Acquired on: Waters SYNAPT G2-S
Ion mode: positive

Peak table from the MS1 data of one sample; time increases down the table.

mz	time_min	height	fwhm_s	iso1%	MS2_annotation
619.524	13.71	4.6e2	13	-
698.555	13.74	1.4e3	56	42
661.465	13.74	1.2e3	40	-
615.495	13.74	1.1e3	54	-
772.617	13.74	9.5e2	11	-
1188.524	13.74	8.1e2	21	-
327.234	13.74	7.7e2	52	-
817.576	13.74	7.4e2	15	67
570.455	13.74	7.3e2	40	-
605.548	13.74	7.1e2	52	-
897.678	13.74	6.1e2	60	-
395.245	13.74	5.7e2	25	-
649.306	13.74	5.7e2	45	-
955.753	13.74	5.4e2	41	-
935.730	13.74	4.5e2	15	-
312.362	13.77	1.0e3	11	-
928.743	13.77	6.6e2	11	-
788.538	13.77	6.6e2	71	-
899.517	13.77	6.4e2	61	-
639.504	13.77	5.6e2	20	-
766.654	13.81	3.5e3	103	-
597.488	13.81	2.3e3	38	-
615.319	13.81	2.3e3	11	-
594.340	13.81	1.7e3	9	-
883.532	13.81	1.5e3	44	-
652.538	13.81	1.2e3	54	-
254.211	13.81	1.0e3	52	-
526.430	13.81	9.8e2	38	-
837.550	13.81	9.5e2	44	60
963.796	13.81	8.8e2	71	-
367.336	13.81	7.8e2	90	-
631.493	13.81	7.0e2	52	-
430.388	13.81	6.6e2	54	-
482.404	13.81	6.1e2	54	-
507.402	13.81	4.9e2	76	-
171.149	13.81	4.8e2	70	-
625.517	13.84	1.3e4	109	-
625.364	13.84	8.0e3	18	30
279.093	13.84	3.6e3	492	-	C18H15OP [M+H]+
647.346	13.84	3.4e3	20	25
467.372	13.84	2.5e3	58	36
657.512	13.84	2.0e3	46	61
604.537	13.84	1.6e3	63	-
794.684	13.84	1.5e3	65	-
911.556	13.84	1.1e3	44	-
527.387	13.84	1.1e3	13	48
241.236	13.84	8.6e2	76	-
852.475	13.84	8.0e2	48	-
663.320	13.84	7.4e2	13	-
899.501	13.84	5.0e2	22	-
393.298	13.84	4.8e2	27	-
809.515	13.90	9.0e3	50	-
887.559	13.90	1.9e3	112	-
343.296	13.90	1.5e3	152	-
784.506	13.90	8.3e2	46	-
589.483	13.90	7.6e2	50	-
927.514	13.90	7.5e2	20	-
858.527	13.90	7.3e2	63	85
179.071	13.90	7.1e2	38	-
787.602	13.90	6.6e2	72	-
949.513	13.90	6.5e2	32	-
342.309	13.90	6.1e2	120	-
953.738	13.90	6.0e2	56	-
293.211	13.90	5.1e2	48	-
685.539	13.90	4.9e2	54	-
854.645	13.90	4.8e2	44	-
735.500	13.90	4.8e2	11	-
925.538	13.93	2.4e3	27	-
929.737	13.93	1.5e3	78	48
883.520	13.93	1.1e3	25	-
784.514	13.93	7.9e2	44	-
296.295	13.93	7.4e2	52	-
950.800	13.93	7.3e2	63	-
814.553	13.93	7.0e2	27	-
870.628	13.93	5.6e2	46	-
881.685	13.93	4.8e2	35	-
453.359	13.93	4.8e2	19	-
600.506	13.96	4.7e3	113	-
279.232	13.96	1.1e3	52	-
911.725	13.96	1.0e3	44	-
835.589	13.96	7.5e2	60	81
400.378	13.96	6.6e2	60	-
494.393	13.96	6.6e2	61	-
882.521	13.96	6.5e2	57	-
643.537	13.96	6.3e2	20	-
833.563	13.96	6.3e2	23	-
611.504	13.96	6.1e2	80	-
419.314	13.96	5.0e2	80	-
579.352	13.96	4.7e2	13	-
909.545	14.00	5.2e3	56	-
601.517	14.00	4.8e3	154	-
656.508	14.00	3.6e3	56	-
810.519	14.00	3.5e3	42	-
270.279	14.00	2.2e3	29	22
836.542	14.00	2.0e3	62	40
812.543	14.00	1.9e3	82	-
923.500	14.00	1.0e3	32	-
524.476	14.00	9.7e2	54	-
282.279	14.00	9.0e2	50	-
829.578	14.00	6.0e2	34	-
